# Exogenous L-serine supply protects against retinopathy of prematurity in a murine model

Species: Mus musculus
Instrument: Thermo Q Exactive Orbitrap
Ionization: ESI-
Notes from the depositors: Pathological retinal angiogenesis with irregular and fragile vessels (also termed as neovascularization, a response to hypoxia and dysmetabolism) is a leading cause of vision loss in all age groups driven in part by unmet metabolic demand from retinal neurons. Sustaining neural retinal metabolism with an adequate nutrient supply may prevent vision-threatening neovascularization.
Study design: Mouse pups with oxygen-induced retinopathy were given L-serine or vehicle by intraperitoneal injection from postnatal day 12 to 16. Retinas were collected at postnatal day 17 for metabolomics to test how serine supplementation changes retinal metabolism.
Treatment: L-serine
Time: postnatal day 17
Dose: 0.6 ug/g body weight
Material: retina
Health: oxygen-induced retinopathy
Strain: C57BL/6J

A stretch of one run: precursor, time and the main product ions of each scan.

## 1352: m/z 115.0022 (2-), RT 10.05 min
M/Z,Abundance
55.155,5
59.013,12
60.070,5
61.516,7
62.242,9
62.319,7
62.861,10
69.917,5
73.408,6
74.372,5
78.385,10
84.720,6
87.007,100
88.490,10
100.683,7
134.047,7

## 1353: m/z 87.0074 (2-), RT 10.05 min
M/Z,Abundance
54.285,14
55.442,15
56.372,15
58.698,15
61.251,23
61.650,14
62.120,17
65.402,16
65.548,17
69.917,24
78.326,14
78.382,19
80.743,14
84.718,33
87.007,100
96.561,17
98.952,15
103.915,15

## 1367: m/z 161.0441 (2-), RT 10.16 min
M/Z,Abundance
55.670,5
57.033,95
59.013,23
60.726,5
62.243,8
63.622,5
77.639,5
78.383,6
78.415,6
82.570,6
84.720,8
87.296,5
88.488,6
99.044,100
100.682,6
101.023,43
140.973,6
161.044,34

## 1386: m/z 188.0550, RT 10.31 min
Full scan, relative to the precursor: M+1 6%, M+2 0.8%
M/Z,Abundance
58.029,12
59.013,46
69.920,4
74.900,4
100.040,4
100.076,21
102.055,79
126.055,9
128.034,100
134.050,4
144.065,53
146.045,13
147.093,3
170.045,33
188.055,66

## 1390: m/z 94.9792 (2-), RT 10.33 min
M/Z,Abundance
62.184,3
62.241,3
76.969,85
84.717,3
94.979,100

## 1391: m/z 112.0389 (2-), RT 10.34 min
M/Z,Abundance
58.752,33
59.700,42
60.339,52
62.115,39
62.119,42
62.241,66
67.638,39
68.049,100
68.878,34
69.918,63
78.386,60
84.717,69
88.485,40
88.492,57
100.679,41
100.685,48
115.575,39

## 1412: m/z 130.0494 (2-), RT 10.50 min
M/Z,Abundance
58.029,88
59.954,8
60.728,13
61.513,9
61.517,10
62.241,13
62.589,12
64.539,8
69.917,12
78.352,8
78.384,12
79.169,9
79.570,8
84.718,13
88.039,100
100.684,10
115.580,13
120.135,9

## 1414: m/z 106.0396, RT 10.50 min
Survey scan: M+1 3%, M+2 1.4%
M/Z,Abundance
50.129,33
50.227,26
52.346,26
60.468,37
62.120,28
62.242,45
63.276,30
63.413,29
63.832,43
64.018,33
64.540,26
67.483,25
69.919,33
78.383,38
80.600,27
84.718,46
100.683,27
106.040,100

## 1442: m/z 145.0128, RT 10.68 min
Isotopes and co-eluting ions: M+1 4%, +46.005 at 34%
M/Z,Abundance
60.693,44
60.728,48
62.243,56
63.830,49
69.919,76
70.153,47
78.387,100
78.392,47
78.786,55
88.493,75
91.990,48
113.012,45
121.347,45

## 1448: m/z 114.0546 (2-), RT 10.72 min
M/Z,Abundance
60.082,4
60.581,3
61.120,4
63.413,5
64.826,4
69.919,6
71.012,7
78.384,6
78.388,4
84.829,6
88.490,5
91.236,4
114.055,100
120.302,3
128.671,4
134.045,5

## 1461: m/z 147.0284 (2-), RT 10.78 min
M/Z,Abundance
57.033,21
60.467,13
62.244,20
62.319,16
62.863,14
69.917,17
78.354,17
78.387,24
82.362,17
85.028,40
88.489,15
91.976,12
101.023,25
103.038,32
107.499,15
129.018,100
134.044,14
147.028,16

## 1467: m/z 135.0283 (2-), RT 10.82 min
M/Z,Abundance
59.013,14
59.196,8
60.726,6
60.729,6
62.241,7
62.244,8
62.319,9
63.414,7
63.692,9
64.539,7
69.918,7
72.992,8
75.008,100
78.386,12
84.719,13
88.493,8
126.593,6
135.029,23

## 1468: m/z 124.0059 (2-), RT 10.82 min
M/Z,Abundance
60.337,4
60.989,4
62.119,4
62.730,4
62.753,4
64.968,5
67.638,4
69.917,4
78.383,4
78.387,5
79.006,3
79.956,100
83.819,5
84.715,5
88.490,6
115.579,4
118.215,4
124.006,68

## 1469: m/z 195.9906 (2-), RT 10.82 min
M/Z,Abundance
60.729,4
62.243,4
62.589,4
64.112,4
69.919,4
74.723,4
78.354,3
78.385,6
79.956,48
80.964,4
84.719,5
88.487,3
88.493,4
106.980,6
124.006,100
152.001,51
195.991,5
215.154,9

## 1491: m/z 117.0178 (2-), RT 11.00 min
M/Z,Abundance
58.824,4
61.782,5
62.240,7
62.243,5
62.728,5
67.180,5
71.627,4
73.028,100
78.386,7
84.718,5
86.165,4
88.488,8
94.934,5
99.007,5
100.682,6
110.778,4
117.017,8
134.042,7

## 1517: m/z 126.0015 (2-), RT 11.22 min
M/Z,Abundance
81.952,100
81.960,13
126.002,67

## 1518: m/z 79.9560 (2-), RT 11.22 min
M/Z,Abundance
50.325,1
55.161,1
55.794,1
60.081,1
60.727,1
62.319,1
62.590,3
62.751,1
64.114,2
69.917,2
73.112,1
74.899,1
78.354,1
78.381,1
78.385,2
79.956,100
82.773,2
84.827,2

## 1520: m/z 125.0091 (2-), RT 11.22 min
M/Z,Abundance
78.384,4
79.956,100
80.955,34
125.010,63

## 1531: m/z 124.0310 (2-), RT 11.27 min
M/Z,Abundance
79.956,100

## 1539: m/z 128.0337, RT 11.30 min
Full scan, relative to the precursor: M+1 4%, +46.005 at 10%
M/Z,Abundance
63.000,7
69.920,5
83.956,8
84.883,9
103.047,5
128.034,100

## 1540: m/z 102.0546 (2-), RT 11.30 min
M/Z,Abundance
55.515,9
59.448,10
60.469,9
60.858,11
61.716,8
61.782,10
62.239,11
62.319,9
62.725,11
62.728,10
63.138,10
63.553,9
64.397,10
69.917,10
78.384,9
84.716,17
96.479,10
102.055,100

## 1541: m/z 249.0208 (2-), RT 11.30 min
M/Z,Abundance
79.956,31
124.006,100
210.295,8

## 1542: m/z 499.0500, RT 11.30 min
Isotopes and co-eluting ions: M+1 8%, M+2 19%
M/Z,Abundance
79.956,26
124.006,100
249.021,64
374.035,5

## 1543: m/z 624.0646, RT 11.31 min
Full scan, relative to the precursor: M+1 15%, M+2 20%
M/Z,Abundance
61.915,5
69.892,5
69.917,5
79.095,5
79.956,27
91.044,4
98.063,5
124.006,100
134.044,6
187.223,5
249.021,53
366.749,5
374.036,30
462.350,5
499.048,30
573.544,5
575.041,6
604.432,6

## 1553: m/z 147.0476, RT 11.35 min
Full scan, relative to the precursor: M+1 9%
M/Z,Abundance
88.888,16
103.051,20
103.058,100
129.037,45
147.047,34

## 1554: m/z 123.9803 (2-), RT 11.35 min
M/Z,Abundance
79.956,100

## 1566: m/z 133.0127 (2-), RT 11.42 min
M/Z,Abundance
60.034,3
60.857,3
61.251,3
62.241,4
62.755,4
64.540,4
69.920,4
71.013,65
72.992,18
78.358,3
78.388,7
84.717,4
85.750,4
88.492,5
89.023,7
89.042,6
115.002,100
133.013,28

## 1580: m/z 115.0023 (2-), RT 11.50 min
M/Z,Abundance
51.321,25
54.311,25
60.468,37
60.598,33
61.251,45
62.241,55
63.136,31
65.549,29
69.918,35
71.012,100
78.356,29
78.387,49
81.389,26
84.715,49
88.488,34
88.494,29
89.352,27
100.682,39

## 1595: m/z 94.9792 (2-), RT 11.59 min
M/Z,Abundance
60.468,4
62.241,4
63.138,3
69.918,3
76.969,87
94.979,100

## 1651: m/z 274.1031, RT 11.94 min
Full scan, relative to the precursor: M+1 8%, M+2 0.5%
M/Z,Abundance
54.051,5
60.081,4
66.880,6
127.050,19
128.034,100
145.061,96
187.204,5
194.092,11
212.103,6
212.836,29
238.082,31
256.092,34
274.104,40
